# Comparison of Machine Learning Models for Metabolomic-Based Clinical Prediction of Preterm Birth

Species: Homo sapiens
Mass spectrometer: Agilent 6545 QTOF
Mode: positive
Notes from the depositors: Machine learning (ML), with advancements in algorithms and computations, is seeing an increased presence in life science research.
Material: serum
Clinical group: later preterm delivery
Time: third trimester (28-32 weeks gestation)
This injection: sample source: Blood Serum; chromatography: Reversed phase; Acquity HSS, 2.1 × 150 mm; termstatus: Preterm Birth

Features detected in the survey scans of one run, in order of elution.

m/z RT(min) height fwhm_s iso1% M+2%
191.068 5.50 1.0e3 7 - -
343.171 5.50 7.5e2 5 - -
265.140 5.50 3.5e2 2 - -
106.005 5.50 3.2e2 8 - -
309.166 5.50 2.7e2 5 - -
233.076 5.51 1.2e3 4 - -
235.093 5.51 5.1e2 3 - -
255.157 5.51 3.8e2 3 - -
180.033 5.51 3.6e2 3 - -
209.049 5.51 2.7e2 2 - -
134.547 5.51 1.3e3 4 - -
227.059 5.51 1.1e3 4 - -
273.169 5.51 1.0e3 4 - -
139.007 5.51 4.1e2 3 - -
214.143 5.51 3.5e2 2 - -
125.096 5.51 3.1e2 2 - -
268.085 5.52 6.0e2 3 - -
171.101 5.52 5.1e2 4 - -
125.541 5.52 4.9e2 12 - -
165.067 5.52 3.4e2 2 - -
253.140 5.53 1.4e3 4 - -
223.094 5.54 8.9e2 4 - -
406.248 5.54 4.3e2 8 - -
567.333 5.55 5.7e2 6 - -
215.127 5.55 4.8e2 5 - -
182.985 5.55 2.3e2 2 - -
329.156 5.56 6.2e2 9 - -
253.104 5.56 2.7e2 4 - -
299.182 5.56 2.7e2 3 - -
235.154 5.57 7.3e2 6 - -
277.102 5.57 4.8e2 4 - -
90.008 5.57 4.7e2 14 - -
225.146 5.57 4.6e2 5 - -
297.129 5.57 3.2e2 3 - -
217.990 5.58 1.1e3 4 - -
283.027 5.58 9.3e2 3 - -
234.993 5.58 8.2e2 3 - -
206.996 5.58 5.7e2 3 - -
228.978 5.58 5.6e2 3 - -
324.053 5.58 5.5e2 2 - -
90.976 5.58 4.9e2 12 - -
179.002 5.58 3.6e2 2 - -
167.009 5.59 9.8e2 2 - -
262.986 5.59 8.0e2 4 - -
197.114 5.59 7.0e2 6 - -
339.018 5.59 6.1e2 3 - -
253.038 5.59 5.2e2 2 - -
248.022 5.59 5.2e2 3 - -
243.044 5.59 4.7e2 3 - -
137.054 5.59 4.1e2 3 - -
91.007 5.59 3.9e2 9 - -
105.033 5.59 3.4e2 3 - -
263.125 5.59 3.3e2 4 - -
106.004 5.59 3.3e2 2 - -
259.016 5.59 3.1e2 1 - -
243.941 5.59 2.7e2 3 - -
101.060 5.59 6.7e2 6 - -
236.988 5.59 4.4e2 3 - -
213.073 5.59 3.4e2 2 - -
239.125 5.60 1.1e3 5 - -
283.150 5.60 8.3e2 7 - -
267.119 5.60 7.6e2 13 - -
563.198 5.60 4.2e2 3 - -
237.109 5.61 6.2e2 6 - -
221.078 5.62 1.2e3 3 - -
208.131 5.62 4.5e2 8 - -
237.146 5.62 4.5e2 4 - -
345.187 5.62 3.4e2 6 - -
281.098 5.62 5.1e2 5 - -
611.358 5.62 2.8e2 3 - -
188.000 5.63 1.2e3 3 - -
235.092 5.63 1.2e3 4 - -
351.110 5.63 1.1e3 3 - -
217.081 5.63 5.6e2 7 - -
112.991 5.63 5.2e2 3 - -
403.229 5.63 3.7e2 3 - -
343.066 5.63 3.5e2 2 - -
245.174 5.63 3.5e2 2 - -
305.161 5.63 1.1e3 2 - -
136.056 5.63 6.6e2 4 - -
205.083 5.63 6.1e2 11 - -
86.518 5.63 5.6e2 5 - -
156.068 5.63 5.4e2 3 - -
465.198 5.63 4.4e2 2 - -
238.142 5.63 4.2e2 2 - -
311.145 5.63 3.8e2 6 - -
482.189 5.63 3.8e2 2 - -
156.051 5.63 3.7e2 1 - -
251.125 5.64 1.3e3 4 - -
161.065 5.64 6.8e2 4 - -
265.140 5.64 4.7e2 9 - -
285.065 5.64 4.5e2 4 - -
360.056 5.64 4.1e2 3 - -
117.091 5.64 3.6e2 3 - -
71.085 5.65 7.0e2 5 - -
377.046 5.65 5.8e2 3 - -
450.274 5.65 3.9e2 7 - -
462.024 5.65 3.2e2 2 - -
186.221 5.66 1.2e3 4 - -
419.224 5.66 3.9e2 7 - -
303.118 5.66 3.2e2 2 - -
184.206 5.67 4.8e2 3 - -
122.096 5.67 3.0e2 4 - -
277.920 5.67 3.2e2 9 - -
193.997 5.67 2.6e2 2 - -
177.089 5.68 1.3e3 4 - -
235.129 5.68 4.5e2 3 - -
128.107 5.69 4.7e2 4 - -
416.315 5.69 2.5e2 1 - -
181.120 5.70 7.0e2 3 - -
239.161 5.70 4.7e2 21 - -
293.135 5.70 3.6e2 9 - -
182.984 5.71 3.0e2 7 - -
493.297 5.72 1.4e3 8 25 -
333.143 5.73 7.4e2 3 - -
199.094 5.73 3.8e2 8 - -
267.156 5.73 2.8e2 2 - -
207.159 5.73 4.3e2 3 - -
943.986 5.73 3.1e2 4 - -
279.120 5.73 2.8e2 2 - -
263.125 5.73 2.7e2 2 - -
281.134 5.74 3.2e2 6 - -
167.013 5.75 3.4e2 6 - -
106.004 5.75 3.2e2 3 - -
151.070 5.76 5.8e2 3 - -
153.127 5.76 5.5e2 2 - -
489.161 5.76 4.0e2 4 - -
104.008 5.77 4.2e2 14 - -
463.250 5.77 3.5e2 5 - -
193.998 5.77 3.1e2 5 - -
177.007 5.78 5.7e2 11 - -
160.957 5.78 4.9e2 52 - -
100.076 5.78 3.2e2 8 - -
355.126 5.78 2.8e2 2 - -
183.078 5.78 1.3e3 3 - -
315.177 5.78 2.5e2 3 - -
210.111 5.79 1.0e3 3 - -
98.984 5.79 5.1e2 5 - -
227.125 5.79 4.0e2 2 - -
214.917 5.79 2.9e2 3 - -
357.187 5.80 1.3e3 6 - -
537.323 5.80 1.1e3 8 - -
265.104 5.80 3.9e2 3 - -
943.989 5.80 2.8e2 2 - -
238.142 5.81 5.7e2 3 - -
314.232 5.81 5.3e2 3 - -
123.080 5.82 4.7e2 3 - -
251.088 5.82 3.2e2 6 - -
309.130 5.82 2.7e2 4 - -
200.128 5.82 8.2e2 3 - -
274.141 5.82 6.5e2 4 - -
203.104 5.82 3.8e2 2 - -
241.140 5.83 8.4e2 6 - -
246.129 5.83 3.4e2 3 - -
195.002 5.83 3.0e2 2 - -
327.176 5.83 2.7e2 2 - -
290.044 5.83 9.7e2 7 - -
311.145 5.83 8.2e2 4 - -
276.118 5.83 3.4e2 4 - -
117.091 5.84 6.0e2 4 - -
336.086 5.84 5.1e2 4 - -
298.086 5.84 4.9e2 2 - -
136.556 5.84 3.2e2 3 - -
411.054 5.84 2.9e2 2 - -
377.046 5.84 1.4e3 6 - -
307.157 5.84 1.4e3 3 34 -
403.228 5.84 1.3e3 5 - -
337.093 5.84 1.3e3 3 - -
297.062 5.84 1.2e3 4 - -
190.001 5.84 6.3e2 4 - -
567.166 5.84 5.7e2 3 - -
243.941 5.84 5.6e2 3 - -
90.976 5.84 5.0e2 10 - -
296.107 5.84 4.0e2 2 - -
305.911 5.84 3.8e2 2 - -
334.137 5.84 3.8e2 2 - -
277.921 5.84 3.7e2 4 - -
518.111 5.84 3.3e2 2 - -
279.073 5.84 3.3e2 3 - -
220.086 5.84 2.7e2 3 - -
223.048 5.85 1.3e3 3 - -
419.194 5.85 1.3e3 3 - -
161.065 5.85 1.1e3 7 - -
291.051 5.85 1.1e3 4 - -
156.068 5.85 1.1e3 7 - -
324.134 5.85 1.0e3 3 33 -
327.142 5.85 6.5e2 3 - -
259.102 5.85 3.9e2 4 - -
533.186 5.85 3.8e2 3 - -
382.037 5.85 3.7e2 2 - -
293.052 5.85 3.6e2 2 - -
314.147 5.85 3.5e2 1 - -
428.043 5.85 3.2e2 2 - -
445.033 5.85 2.9e2 3 - -
307.132 5.85 2.7e2 2 - -
219.088 5.86 9.2e2 3 - -
86.518 5.86 7.7e2 6 - -
331.616 5.86 6.3e2 3 - -
456.139 5.86 5.5e2 3 - -
298.172 5.86 5.2e2 2 - -
